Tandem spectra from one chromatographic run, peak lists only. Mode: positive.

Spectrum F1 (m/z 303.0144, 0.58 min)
mz | RA
71.892 | 3
77.956 | 3
101.948 | 2
107.062 | 17
108.069 | 32
109.073 | 7
140.006 | 2
140.046 | 5
142.055 | 2
146.072 | 3
157.070 | 3
159.079 | 3
159.112 | 2
160.092 | 4
168.055 | 3
169.063 | 8
170.074 | 7
171.071 | 3
178.215 | 3
179.819 | 3
184.077 | 3
185.082 | 56
186.090 | 100
187.093 | 13
188.086 | 3
204.033 | 22
205.037 | 4
206.032 | 6
207.027 | 4
219.042 | 11
221.058 | 43
222.064 | 9
222.964 | 2
223.056 | 18
224.058 | 7
269.228 | 2

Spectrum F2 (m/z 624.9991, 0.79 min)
mz | RA
167.024 | 6
189.962 | 6
221.059 | 19
222.062 | 7
223.055 | 11
243.036 | 39
244.044 | 6
245.038 | 16
245.083 | 6
290.910 | 6
290.937 | 7
291.936 | 5
295.208 | 5
297.226 | 6
305.956 | 5
329.950 | 5
331.953 | 9
341.283 | 6
393.980 | 10
394.957 | 5
395.969 | 7
396.935 | 5
409.266 | 5
413.973 | 10
415.976 | 6
434.404 | 5
442.328 | 5
475.999 | 7
478.002 | 7
529.204 | 5
540.010 | 10
541.011 | 16
558.013 | 7
622.027 | 100
623.036 | 39
623.114 | 5

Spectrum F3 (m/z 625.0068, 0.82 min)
mz | RA
129.966 | 5
186.086 | 10
190.020 | 6
221.060 | 9
222.054 | 8
234.124 | 5
243.040 | 28
245.036 | 27
246.055 | 5
247.928 | 5
248.979 | 5
287.948 | 8
289.946 | 5
293.932 | 5
310.958 | 5
345.179 | 5
356.970 | 5
394.981 | 6
395.135 | 6
397.057 | 5
431.413 | 5
475.991 | 5
477.980 | 11
479.990 | 5
491.547 | 5
508.490 | 6
537.987 | 6
540.008 | 8
541.005 | 6
547.257 | 5
558.011 | 5
559.013 | 13
622.029 | 100
622.147 | 5
623.028 | 43
623.136 | 7

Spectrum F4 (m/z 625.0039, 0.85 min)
mz | RA
149.059 | 5
185.081 | 8
188.950 | 4
191.964 | 4
219.045 | 6
221.059 | 11
224.055 | 5
243.040 | 42
243.911 | 4
243.933 | 4
245.038 | 11
274.271 | 6
276.776 | 6
287.943 | 6
291.933 | 5
300.991 | 4
329.959 | 4
352.944 | 5
357.267 | 5
393.970 | 5
415.987 | 5
428.109 | 5
431.987 | 5
435.979 | 5
449.488 | 5
451.475 | 6
457.984 | 9
475.949 | 6
475.990 | 7
477.989 | 7
479.021 | 7
540.010 | 11
558.012 | 7
561.998 | 6
622.029 | 100
623.032 | 33

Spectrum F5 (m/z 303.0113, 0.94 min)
mz | RA
72.012 | 2
107.060 | 13
108.041 | 2
108.069 | 42
109.073 | 6
131.949 | 2
133.103 | 2
142.078 | 2
155.039 | 2
159.081 | 13
160.085 | 4
168.052 | 5
169.064 | 8
170.069 | 8
171.070 | 2
178.895 | 2
184.069 | 3
185.082 | 46
186.089 | 100
187.093 | 14
201.161 | 2
204.032 | 15
205.039 | 4
206.032 | 9
207.029 | 3
219.041 | 10
219.952 | 2
220.046 | 4
221.058 | 38
221.094 | 8
222.059 | 8
223.054 | 31
224.053 | 5
232.963 | 3
256.878 | 2
259.029 | 2

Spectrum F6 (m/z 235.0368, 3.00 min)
mz | RA
78.988 | 7
92.053 | 6
95.083 | 6
98.950 | 9
98.987 | 5
100.887 | 6
106.048 | 6
116.050 | 5
121.073 | 6
128.962 | 7
130.016 | 6
130.052 | 5
132.906 | 6
142.063 | 6
143.060 | 16
151.012 | 6
152.945 | 5
153.043 | 21
154.045 | 7
163.020 | 6
168.055 | 9
169.064 | 6
169.093 | 6
170.069 | 23
171.069 | 6
175.069 | 5
185.084 | 6
188.925 | 11
189.023 | 6
191.989 | 6
204.029 | 6
205.040 | 100
206.043 | 29
207.038 | 35
215.912 | 5
221.032 | 6

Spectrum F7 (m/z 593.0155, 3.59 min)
mz | RA
108.046 | 2
140.013 | 1
149.004 | 1
152.079 | 1
156.011 | 5
161.074 | 1
180.810 | 1
185.071 | 1
202.793 | 1
213.945 | 2
215.939 | 1
285.019 | 2
287.022 | 2
297.017 | 1
306.859 | 1
307.003 | 100
308.005 | 14
309.000 | 52
310.004 | 4
310.992 | 3
313.935 | 1
319.024 | 1
322.958 | 2
324.960 | 1
325.011 | 5
327.012 | 2
333.169 | 1
335.106 | 1
360.993 | 1
376.996 | 1
379.004 | 1
406.492 | 1
473.005 | 1
511.058 | 1
514.871 | 1
527.119 | 1

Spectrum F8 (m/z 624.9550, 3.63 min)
mz | RA
106.053 | 14
156.009 | 19
169.000 | 10
215.938 | 9
331.951 | 13
335.251 | 13
337.277 | 11
339.025 | 13
339.216 | 9
343.212 | 10
356.193 | 12
356.952 | 9
358.989 | 18
360.860 | 11
374.960 | 13
381.434 | 10
383.012 | 10
393.972 | 21
395.968 | 16
413.972 | 10
415.971 | 13
420.472 | 9
455.987 | 11
457.939 | 10
466.967 | 9
475.994 | 12
478.982 | 11
540.011 | 12
540.994 | 10
541.039 | 13
542.010 | 10
558.012 | 12
610.791 | 9
622.027 | 100
622.970 | 10
623.032 | 42

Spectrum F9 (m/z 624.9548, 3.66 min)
mz | RA
105.044 | 13
106.054 | 9
107.066 | 7
108.060 | 7
125.988 | 7
130.068 | 8
156.011 | 11
157.068 | 8
180.024 | 10
246.913 | 9
260.029 | 7
269.940 | 7
274.935 | 10
281.991 | 8
287.981 | 7
320.006 | 7
322.000 | 10
323.977 | 7
334.236 | 7
341.205 | 10
343.173 | 7
350.960 | 8
357.943 | 7
372.933 | 7
377.002 | 12
393.973 | 8
432.017 | 11
433.988 | 7
455.987 | 15
477.984 | 16
478.380 | 7
530.328 | 7
540.011 | 23
622.029 | 100
622.094 | 14
623.028 | 48

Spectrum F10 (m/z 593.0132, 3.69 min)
mz | RA
105.049 | 1
111.864 | 2
130.016 | 2
140.020 | 1
143.013 | 2
150.992 | 2
156.010 | 3
157.014 | 3
262.149 | 1
271.019 | 2
287.019 | 2
298.918 | 1
307.002 | 100
307.253 | 2
308.006 | 29
308.999 | 45
310.002 | 10
310.998 | 1
311.032 | 2
313.174 | 1
321.196 | 1
323.967 | 1
325.005 | 3
326.041 | 2
327.011 | 2
329.009 | 1
331.216 | 3
340.972 | 3
358.995 | 2
377.003 | 2
386.087 | 1
396.776 | 1
429.434 | 2
465.362 | 2
484.932 | 1
545.143 | 2

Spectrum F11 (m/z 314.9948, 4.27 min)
mz | RA
93.074 | 7
113.970 | 7
116.966 | 12
124.002 | 8
124.862 | 9
130.032 | 8
146.994 | 10
153.044 | 9
163.152 | 11
170.070 | 16
186.097 | 8
190.069 | 11
198.911 | 8
198.934 | 10
200.107 | 10
201.031 | 8
204.029 | 12
205.042 | 100
206.042 | 15
207.038 | 25
208.110 | 7
211.071 | 9
211.143 | 9
213.977 | 9
229.063 | 8
237.047 | 7
237.999 | 8
239.028 | 9
240.040 | 8
253.931 | 8
256.003 | 9
257.054 | 8
275.131 | 8
276.954 | 8
284.993 | 19
300.946 | 10

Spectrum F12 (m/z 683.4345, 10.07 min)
mz | RA
105.066 | 10
131.079 | 10
155.010 | 10
170.098 | 10
176.118 | 10
177.159 | 12
188.107 | 12
223.184 | 10
232.124 | 11
246.058 | 10
293.057 | 14
310.173 | 11
331.260 | 14
337.183 | 18
343.200 | 12
362.173 | 10
372.247 | 11
379.078 | 12
390.950 | 15
407.227 | 10
422.947 | 11
500.722 | 10
508.106 | 11
511.283 | 11
560.826 | 11
562.131 | 12
562.951 | 10
567.763 | 11
606.330 | 10
612.306 | 10
614.817 | 10
621.028 | 10
629.533 | 10
649.970 | 10
664.047 | 10
683.440 | 100

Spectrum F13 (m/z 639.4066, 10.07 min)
mz | RA
179.048 | 8
198.116 | 10
230.115 | 8
234.971 | 8
245.074 | 12
250.267 | 10
273.936 | 8
280.066 | 9
298.077 | 10
301.145 | 16
302.870 | 8
315.063 | 9
324.229 | 11
327.225 | 18
328.246 | 9
336.118 | 8
339.223 | 14
348.170 | 10
355.216 | 10
359.266 | 8
365.130 | 10
371.167 | 19
372.136 | 8
379.829 | 10
390.078 | 10
404.459 | 8
417.763 | 12
450.143 | 13
465.792 | 9
489.031 | 10
498.860 | 8
503.693 | 9
532.851 | 10
552.339 | 8
564.806 | 10
639.410 | 100

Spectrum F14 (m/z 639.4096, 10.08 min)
mz | RA
152.040 | 11
177.106 | 11
212.135 | 13
224.883 | 10
238.116 | 10
254.946 | 11
261.056 | 11
263.065 | 10
302.139 | 9
308.228 | 9
315.191 | 10
318.226 | 10
327.234 | 13
328.234 | 11
337.129 | 11
339.183 | 12
339.207 | 11
346.825 | 12
347.159 | 10
348.167 | 11
358.238 | 11
359.236 | 15
365.135 | 23
365.278 | 11
369.144 | 9
375.260 | 11
377.076 | 10
383.199 | 11
463.038 | 12
490.025 | 10
506.821 | 15
515.291 | 13
525.202 | 10
534.812 | 11
540.065 | 10
639.410 | 100

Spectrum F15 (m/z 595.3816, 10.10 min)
mz | RA
114.061 | 10
147.122 | 12
155.077 | 9
184.890 | 10
203.065 | 9
249.221 | 9
251.820 | 12
270.094 | 10
285.129 | 12
293.245 | 11
301.148 | 13
302.133 | 9
303.144 | 9
313.205 | 14
315.198 | 9
316.172 | 9
316.982 | 9
321.237 | 9
327.224 | 11
339.187 | 9
341.170 | 10
355.699 | 10
362.831 | 13
365.817 | 13
391.060 | 9
393.998 | 9
418.678 | 9
446.158 | 9
448.925 | 10
455.141 | 9
471.912 | 10
482.285 | 9
517.279 | 12
548.100 | 9
557.447 | 11
595.380 | 100

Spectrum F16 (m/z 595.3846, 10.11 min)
mz | RA
111.119 | 11
131.086 | 12
136.926 | 13
140.115 | 11
178.827 | 15
184.901 | 11
191.101 | 11
202.981 | 11
214.117 | 13
216.863 | 12
224.046 | 12
252.075 | 12
270.091 | 13
291.053 | 13
291.118 | 12
293.204 | 11
301.143 | 17
301.169 | 11
302.144 | 18
315.228 | 11
317.112 | 11
324.175 | 11
327.235 | 18
328.234 | 13
331.217 | 15
336.053 | 11
343.237 | 12
344.184 | 11
351.297 | 12
391.210 | 11
395.903 | 11
469.239 | 11
470.860 | 11
473.170 | 11
509.276 | 16
595.383 | 100

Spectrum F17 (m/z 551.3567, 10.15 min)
mz | RA
154.976 | 9
155.008 | 8
165.011 | 8
183.000 | 9
188.009 | 8
191.145 | 9
200.181 | 8
210.924 | 8
268.112 | 11
283.089 | 10
295.189 | 10
295.243 | 8
301.140 | 10
318.205 | 8
322.206 | 10
324.071 | 12
345.269 | 8
357.159 | 9
358.171 | 8
369.083 | 9
371.106 | 8
371.159 | 9
375.239 | 9
384.820 | 9
387.126 | 9
387.210 | 12
415.196 | 8
420.747 | 9
427.839 | 8
437.318 | 9
462.187 | 9
463.072 | 8
469.106 | 8
501.145 | 8
529.063 | 9
551.355 | 100

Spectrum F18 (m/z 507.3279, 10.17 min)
mz | RA
109.002 | 12
137.126 | 9
158.963 | 11
170.023 | 10
172.001 | 12
199.212 | 10
200.101 | 9
214.117 | 14
248.970 | 10
290.996 | 9
301.142 | 10
305.936 | 10
308.898 | 9
313.992 | 11
331.242 | 9
337.271 | 10
340.935 | 12
349.206 | 12
355.115 | 11
356.149 | 11
359.221 | 9
369.889 | 9
371.860 | 10
375.345 | 10
390.966 | 10
393.135 | 10
406.141 | 9
410.076 | 10
414.196 | 9
419.178 | 9
421.215 | 11
423.148 | 11
444.149 | 10
445.201 | 11
498.940 | 14
507.330 | 100

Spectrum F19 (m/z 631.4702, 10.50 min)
mz | RA
165.975 | 5
174.996 | 5
201.028 | 8
226.065 | 7
266.168 | 5
277.070 | 6
294.000 | 7
296.196 | 6
299.090 | 8
315.155 | 6
325.246 | 7
327.230 | 100
327.306 | 7
328.230 | 19
329.236 | 13
331.223 | 9
332.161 | 7
333.020 | 6
333.136 | 6
333.226 | 6
335.131 | 5
335.160 | 6
337.212 | 5
339.197 | 6
355.214 | 10
357.159 | 7
368.292 | 6
373.164 | 7
382.927 | 7
392.098 | 8
429.208 | 7
458.931 | 6
470.816 | 6
477.829 | 7
518.119 | 6
603.372 | 6

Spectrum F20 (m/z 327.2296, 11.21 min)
mz | RA
103.023 | 6
115.093 | 8
121.100 | 7
123.112 | 7
128.960 | 8
135.115 | 9
154.896 | 6
163.148 | 7
174.988 | 7
182.866 | 7
188.006 | 6
202.016 | 7
202.092 | 6
207.051 | 7
210.160 | 8
215.110 | 7
215.891 | 8
216.808 | 7
225.886 | 7
233.034 | 7
235.855 | 7
237.044 | 6
247.214 | 7
258.855 | 9
263.152 | 6
266.155 | 7
273.095 | 6
279.820 | 9
285.175 | 8
292.051 | 6
294.209 | 6
303.184 | 13
303.909 | 6
317.174 | 7
325.214 | 7
327.228 | 100

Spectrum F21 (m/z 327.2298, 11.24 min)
mz | RA
112.966 | 8
124.998 | 7
130.077 | 8
130.995 | 8
135.115 | 7
143.066 | 9
149.047 | 8
156.088 | 8
159.035 | 7
161.997 | 8
163.150 | 13
172.048 | 7
173.956 | 7
189.005 | 6
191.073 | 6
209.129 | 7
214.082 | 7
217.888 | 7
228.895 | 7
230.866 | 7
233.896 | 6
235.895 | 7
242.941 | 7
256.188 | 6
265.161 | 7
266.155 | 6
267.071 | 7
267.171 | 11
281.188 | 6
285.222 | 7
285.320 | 6
286.175 | 13
303.186 | 15
309.204 | 7
325.217 | 18
327.231 | 100

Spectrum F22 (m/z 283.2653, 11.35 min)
mz | RA
95.088 | 100
107.085 | 74
110.107 | 55
116.972 | 50
119.084 | 82
121.103 | 83
131.089 | 54
143.050 | 54
147.117 | 49
151.105 | 48
155.091 | 50
157.102 | 49
161.096 | 87
168.033 | 49
171.046 | 48
173.099 | 68
174.972 | 51
175.907 | 61
181.115 | 49
184.882 | 55
187.150 | 48
192.872 | 65
198.139 | 95
203.139 | 54
208.130 | 58
210.067 | 58
210.887 | 53
213.128 | 64
215.888 | 50
217.862 | 50
223.137 | 55
228.892 | 61
230.863 | 49
237.151 | 50
263.897 | 58
266.948 | 51

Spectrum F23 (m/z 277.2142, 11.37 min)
mz | RA
83.006 | 11
95.089 | 9
99.989 | 8
102.024 | 9
109.100 | 10
110.975 | 7
113.097 | 9
115.119 | 12
115.969 | 8
117.078 | 8
121.031 | 18
149.025 | 100
150.033 | 11
167.036 | 8
170.954 | 7
172.980 | 8
174.137 | 7
174.899 | 11
176.070 | 8
185.927 | 7
190.061 | 9
190.102 | 8
192.915 | 9
202.166 | 8
213.926 | 8
221.108 | 10
222.182 | 7
230.887 | 8
234.213 | 8
235.117 | 7
246.180 | 12
257.262 | 7
258.270 | 9
261.063 | 9
266.139 | 7
275.234 | 7

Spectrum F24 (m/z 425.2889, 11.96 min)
mz | RA
82.052 | 19
98.974 | 25
117.968 | 20
145.021 | 21
153.030 | 17
156.884 | 17
157.161 | 17
158.990 | 25
160.995 | 25
164.992 | 19
167.038 | 19
169.035 | 17
170.997 | 31
173.012 | 21
174.992 | 36
175.986 | 16
176.986 | 31
184.985 | 28
185.010 | 63
186.983 | 22
189.011 | 40
191.013 | 17
195.068 | 22
198.998 | 27
199.024 | 17
199.060 | 18
203.047 | 16
217.035 | 22
233.050 | 20
233.081 | 18
253.026 | 16
335.168 | 17
341.193 | 31
355.215 | 17
359.212 | 21
425.286 | 100

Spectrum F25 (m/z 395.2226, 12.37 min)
mz | RA
116.977 | 20
131.001 | 39
132.994 | 40
142.999 | 23
144.984 | 28
145.017 | 32
152.995 | 20
153.026 | 23
155.013 | 25
156.980 | 52
157.012 | 22
158.996 | 85
160.992 | 41
167.039 | 28
170.996 | 73
173.012 | 85
174.993 | 100
176.986 | 35
177.004 | 28
181.031 | 18
181.052 | 26
183.049 | 20
184.987 | 65
185.012 | 40
187.022 | 23
189.007 | 79
191.004 | 37
195.068 | 40
199.003 | 41
199.028 | 35
203.024 | 37
209.085 | 25
213.044 | 18
313.170 | 23
331.177 | 34
349.190 | 22

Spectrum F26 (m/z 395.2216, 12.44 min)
mz | RA
98.967 | 22
116.986 | 35
131.000 | 28
140.000 | 18
140.994 | 30
142.999 | 21
155.011 | 16
155.040 | 17
156.982 | 39
158.996 | 61
160.991 | 31
167.037 | 31
169.029 | 17
170.995 | 73
173.011 | 64
174.992 | 100
176.988 | 26
181.051 | 26
183.046 | 17
184.985 | 41
185.010 | 52
186.983 | 19
187.022 | 23
188.029 | 18
189.008 | 72
191.002 | 18
199.003 | 26
199.026 | 31
203.021 | 35
209.085 | 20
213.041 | 18
313.168 | 31
315.163 | 31
331.176 | 29
349.188 | 17
367.200 | 17

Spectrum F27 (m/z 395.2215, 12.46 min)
mz | RA
98.973 | 31
115.965 | 47
116.973 | 65
131.000 | 40
145.018 | 40
155.041 | 34
156.982 | 24
157.016 | 30
158.997 | 68
160.992 | 34
167.034 | 34
169.010 | 21
170.997 | 91
172.991 | 51
173.012 | 100
174.990 | 94
176.988 | 53
181.052 | 39
184.987 | 40
185.011 | 45
186.981 | 35
187.023 | 24
189.008 | 56
191.002 | 37
193.024 | 24
195.069 | 22
198.998 | 32
199.025 | 42
211.079 | 21
213.043 | 43
255.096 | 22
313.167 | 42
315.163 | 27
331.181 | 46
333.174 | 26
367.202 | 23

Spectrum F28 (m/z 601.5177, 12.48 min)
mz | RA
162.138 | 10
184.774 | 13
184.887 | 16
187.861 | 10
227.019 | 13
237.895 | 10
245.030 | 11
271.920 | 11
301.084 | 12
301.155 | 12
311.159 | 11
311.247 | 15
317.219 | 11
319.264 | 16
322.059 | 12
325.278 | 10
343.217 | 12
345.002 | 12
345.279 | 14
360.144 | 10
366.275 | 19
366.848 | 14
389.740 | 12
394.310 | 10
415.317 | 11
441.229 | 10
446.115 | 13
494.664 | 11
498.948 | 11
499.264 | 12
511.314 | 11
519.106 | 11
527.400 | 10
569.697 | 13
580.249 | 11
601.512 | 100

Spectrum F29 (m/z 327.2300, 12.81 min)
mz | RA
111.119 | 9
118.098 | 11
121.104 | 11
124.092 | 10
128.956 | 12
137.138 | 9
140.890 | 10
149.091 | 10
159.088 | 11
165.167 | 10
173.129 | 10
184.993 | 10
187.883 | 9
191.052 | 13
192.875 | 21
194.904 | 12
196.879 | 11
210.892 | 12
213.135 | 12
216.893 | 11
217.885 | 11
218.926 | 10
224.857 | 10
229.211 | 11
230.862 | 10
232.869 | 18
238.878 | 13
241.877 | 10
242.873 | 10
243.885 | 20
245.893 | 13
258.884 | 11
266.159 | 9
284.308 | 10
325.212 | 19
327.229 | 100

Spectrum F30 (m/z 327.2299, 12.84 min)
mz | RA
97.065 | 11
115.966 | 38
117.963 | 11
121.101 | 11
133.101 | 10
149.028 | 10
158.977 | 13
181.048 | 10
181.152 | 10
183.075 | 11
187.124 | 10
194.870 | 11
196.029 | 12
197.052 | 11
202.863 | 15
210.884 | 16
215.891 | 15
217.880 | 10
220.871 | 22
220.992 | 13
222.862 | 14
230.867 | 13
233.902 | 13
235.882 | 10
243.136 | 11
243.885 | 22
246.882 | 13
249.089 | 17
251.885 | 11
251.917 | 14
261.893 | 12
261.930 | 12
263.895 | 16
284.293 | 13
325.317 | 12
327.229 | 100

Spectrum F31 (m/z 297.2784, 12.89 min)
mz | RA
102.097 | 78
105.072 | 42
109.106 | 42
111.081 | 53
111.117 | 39
115.965 | 100
117.961 | 65
140.998 | 39
141.958 | 45
144.138 | 50
145.015 | 37
153.036 | 46
155.000 | 38
157.101 | 49
177.167 | 37
179.140 | 37
181.163 | 44
194.016 | 46
194.867 | 37
195.145 | 37
200.209 | 41
204.871 | 37
211.149 | 41
217.885 | 63
228.240 | 37
231.957 | 46
233.900 | 77
233.931 | 48
235.901 | 38
240.182 | 39
247.885 | 37
257.245 | 74
258.247 | 39
263.074 | 49
269.921 | 45
276.888 | 39

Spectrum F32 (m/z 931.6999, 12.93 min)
mz | RA
135.152 | 13
157.063 | 14
195.095 | 13
249.198 | 13
277.245 | 13
293.154 | 15
335.221 | 36
347.010 | 13
460.205 | 13
551.352 | 13
557.460 | 15
597.505 | 15
614.491 | 17
652.484 | 15
653.471 | 22
654.483 | 17
678.833 | 15
680.510 | 13
761.565 | 26
762.573 | 26
763.556 | 35
764.561 | 14
791.559 | 26
794.596 | 18
801.588 | 19
814.625 | 13
831.616 | 16
842.608 | 15
843.611 | 100
844.623 | 44
845.635 | 18
846.640 | 18
913.705 | 34
914.698 | 45
915.691 | 19
931.694 | 63

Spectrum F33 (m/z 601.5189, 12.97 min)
mz | RA
107.085 | 7
121.111 | 6
135.118 | 8
136.996 | 8
157.108 | 6
163.031 | 7
207.219 | 7
213.008 | 6
237.917 | 8
265.256 | 7
297.165 | 9
301.144 | 6
302.224 | 8
319.256 | 16
320.264 | 11
321.247 | 7
322.246 | 7
325.237 | 12
327.267 | 7
329.161 | 7
334.128 | 9
348.270 | 8
350.314 | 9
366.224 | 6
373.898 | 7
389.325 | 7
401.240 | 8
419.296 | 6
469.394 | 7
470.747 | 7
474.152 | 6
484.666 | 6
495.722 | 6
505.095 | 6
599.497 | 11
601.515 | 100

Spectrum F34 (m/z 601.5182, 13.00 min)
mz | RA
95.087 | 5
123.114 | 6
135.117 | 7
150.141 | 5
195.181 | 6
219.891 | 8
237.133 | 6
261.265 | 5
271.202 | 6
302.213 | 7
305.249 | 16
306.252 | 5
313.266 | 5
318.963 | 6
319.261 | 11
323.238 | 6
327.223 | 6
344.209 | 6
345.279 | 6
352.020 | 5
354.893 | 7
354.976 | 5
403.277 | 5
420.098 | 5
440.916 | 6
451.903 | 5
460.031 | 5
469.187 | 5
481.726 | 7
489.294 | 6
491.187 | 5
497.081 | 5
498.860 | 6
529.300 | 5
558.668 | 8
601.515 | 100

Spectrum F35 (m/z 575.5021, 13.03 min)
mz | RA
108.079 | 11
149.137 | 10
154.066 | 10
163.145 | 12
167.150 | 9
183.067 | 14
191.175 | 21
205.193 | 11
220.907 | 10
223.202 | 10
233.195 | 10
247.239 | 16
248.938 | 10
273.150 | 10
279.166 | 11
279.235 | 9
280.226 | 10
281.272 | 10
297.189 | 13
301.143 | 10
316.190 | 10
319.262 | 16
320.259 | 13
335.019 | 11
341.114 | 15
385.237 | 11
400.985 | 14
401.073 | 10
401.905 | 10
403.077 | 11
410.071 | 12
467.234 | 10
527.254 | 11
529.900 | 10
559.410 | 10
575.504 | 100

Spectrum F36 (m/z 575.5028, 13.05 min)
mz | RA
104.113 | 9
119.958 | 9
121.062 | 8
121.097 | 8
135.120 | 8
149.023 | 8
149.156 | 12
163.152 | 8
165.162 | 8
172.100 | 7
172.993 | 7
182.162 | 9
238.908 | 9
247.241 | 15
249.996 | 10
265.253 | 8
272.940 | 13
281.168 | 8
297.283 | 16
299.135 | 11
301.115 | 10
309.226 | 8
319.266 | 13
325.730 | 8
327.245 | 7
333.279 | 8
361.323 | 8
386.744 | 8
406.737 | 8
434.764 | 8
437.205 | 8
531.365 | 8
573.296 | 8
573.421 | 8
573.437 | 8
575.502 | 100

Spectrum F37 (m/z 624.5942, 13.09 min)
mz | RA
109.096 | 12
145.137 | 14
149.132 | 12
200.977 | 11
203.919 | 11
216.026 | 15
227.175 | 11
235.873 | 12
236.233 | 12
241.070 | 14
242.848 | 11
250.254 | 12
262.085 | 11
265.238 | 12
269.928 | 11
283.265 | 11
289.163 | 12
289.940 | 15
291.236 | 11
311.297 | 11
313.210 | 14
327.228 | 12
337.237 | 12
338.341 | 15
342.205 | 12
353.965 | 12
416.953 | 13
433.220 | 13
475.689 | 11
475.994 | 14
540.019 | 12
575.589 | 12
621.944 | 13
622.034 | 100
622.162 | 13
623.028 | 20

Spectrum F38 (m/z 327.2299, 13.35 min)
mz | RA
89.057 | 11
91.056 | 13
117.963 | 17
121.104 | 11
124.089 | 11
129.071 | 12
136.131 | 11
153.078 | 12
165.110 | 10
185.821 | 13
187.099 | 10
192.879 | 18
201.192 | 11
203.862 | 10
204.868 | 12
208.104 | 10
215.892 | 21
217.885 | 10
220.870 | 20
226.137 | 11
228.900 | 11
230.142 | 11
230.863 | 11
233.902 | 32
238.882 | 12
243.226 | 10
243.888 | 15
245.881 | 11
252.985 | 12
256.272 | 11
257.271 | 12
261.888 | 12
285.227 | 11
285.281 | 14
325.211 | 17
327.229 | 100

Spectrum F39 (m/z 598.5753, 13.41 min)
mz | RA
125.136 | 64
135.120 | 37
143.102 | 32
145.094 | 31
148.088 | 35
149.135 | 47
152.152 | 37
153.142 | 33
167.149 | 35
167.183 | 30
177.162 | 49
207.212 | 31
223.205 | 30
229.169 | 30
247.243 | 100
265.249 | 47
283.971 | 28
297.282 | 86
299.300 | 37
305.251 | 33
306.252 | 28
306.276 | 30
311.298 | 32
319.260 | 96
320.264 | 60
333.020 | 29
334.178 | 31
354.204 | 28
358.979 | 32
420.958 | 39
474.389 | 36
522.681 | 34
549.415 | 35
551.497 | 30
595.381 | 29
595.492 | 28

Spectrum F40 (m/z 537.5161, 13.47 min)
mz | RA
68.010 | 19
123.118 | 12
132.092 | 12
133.101 | 13
158.967 | 13
177.114 | 16
185.022 | 16
187.121 | 13
189.013 | 12
189.207 | 13
225.032 | 13
228.186 | 11
254.930 | 32
256.263 | 20
259.155 | 17
263.235 | 12
264.269 | 15
266.204 | 11
282.283 | 11
283.048 | 14
283.262 | 18
284.299 | 18
291.192 | 14
303.053 | 11
311.294 | 29
313.970 | 11
332.132 | 11
338.974 | 12
351.315 | 15
369.316 | 31
400.285 | 14
498.314 | 14
514.308 | 11
534.393 | 14
535.331 | 26
537.518 | 100

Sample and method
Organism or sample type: Homo sapiens
Instrument: maXis
This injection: a blank or control run
Study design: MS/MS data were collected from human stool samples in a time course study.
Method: maXis instrument, MS/MS
Material: stool
Title: Human Stool Study from Human Stool
Accession: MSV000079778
